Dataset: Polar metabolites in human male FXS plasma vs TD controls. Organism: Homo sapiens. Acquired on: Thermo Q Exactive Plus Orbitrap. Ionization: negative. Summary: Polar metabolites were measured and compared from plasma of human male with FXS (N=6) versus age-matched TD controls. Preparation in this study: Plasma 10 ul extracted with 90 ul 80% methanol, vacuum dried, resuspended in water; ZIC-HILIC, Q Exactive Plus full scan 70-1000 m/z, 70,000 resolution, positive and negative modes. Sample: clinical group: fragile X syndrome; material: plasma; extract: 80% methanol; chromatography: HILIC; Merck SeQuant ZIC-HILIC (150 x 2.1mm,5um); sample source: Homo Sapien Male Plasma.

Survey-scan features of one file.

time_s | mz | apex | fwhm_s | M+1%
633 | 135.066 | 1.1e5 | 9 | -
633 | 135.019 | 1.0e5 | 9 | -
633 | 155.035 | 9.9e4 | 10 | -
633 | 165.077 | 9.3e4 | 17 | -
633 | 191.093 | 8.3e4 | 16 | -
633 | 236.023 | 7.7e4 | 11 | -
633 | 162.030 | 7.7e4 | 17 | -
633 | 118.004 | 7.6e4 | 19 | -
633 | 217.072 | 6.7e4 | 7 | -
633 | 162.959 | 6.5e4 | 16 | -
633 | 201.135 | 6.5e4 | 7 | -
633 | 167.020 | 6.3e4 | 13 | -
634 | 256.991 | 6.3e5 | 25 | 7
634 | 96.968 | 5.9e5 | 14 | -
634 | 131.035 | 5.4e5 | 10 | 9
634 | 130.040 | 4.6e5 | 42 | -
634 | 205.035 | 1.4e5 | 27 | -
634 | 183.067 | 1.3e5 | 19 | -
634 | 148.062 | 1.1e5 | 9 | -
634 | 200.093 | 1.1e5 | 10 | -
634 | 178.061 | 1.1e5 | 43 | -
634 | 212.094 | 1.1e5 | 9 | -
634 | 146.024 | 9.9e4 | 101 | -
634 | 132.019 | 9.2e4 | 7 | -
634 | 149.035 | 8.1e4 | 7 | -
637 | 101.023 | 6.2e5 | 26 | -
637 | 273.073 | 2.9e5 | 16 | 16
637 | 313.004 | 1.0e5 | 23 | -
637 | 181.071 | 7.9e4 | 14 | -
637 | 175.953 | 7.0e4 | 35 | -
640 | 77.968 | 4.3e5 | 23 | -
640 | 366.927 | 9.3e4 | 10 | 15
640 | 210.972 | 6.5e4 | 10 | -
640 | 287.954 | 8.4e4 | 12 | -
641 | 172.951 | 7.6e4 | 6 | -
643 | 288.950 | 3.0e5 | 12 | -
643 | 418.909 | 8.6e4 | 9 | 22
643 | 340.931 | 1.8e5 | 10 | -
644 | 122.035 | 7.9e5 | 7 | -
644 | 148.051 | 7.5e5 | 7 | -
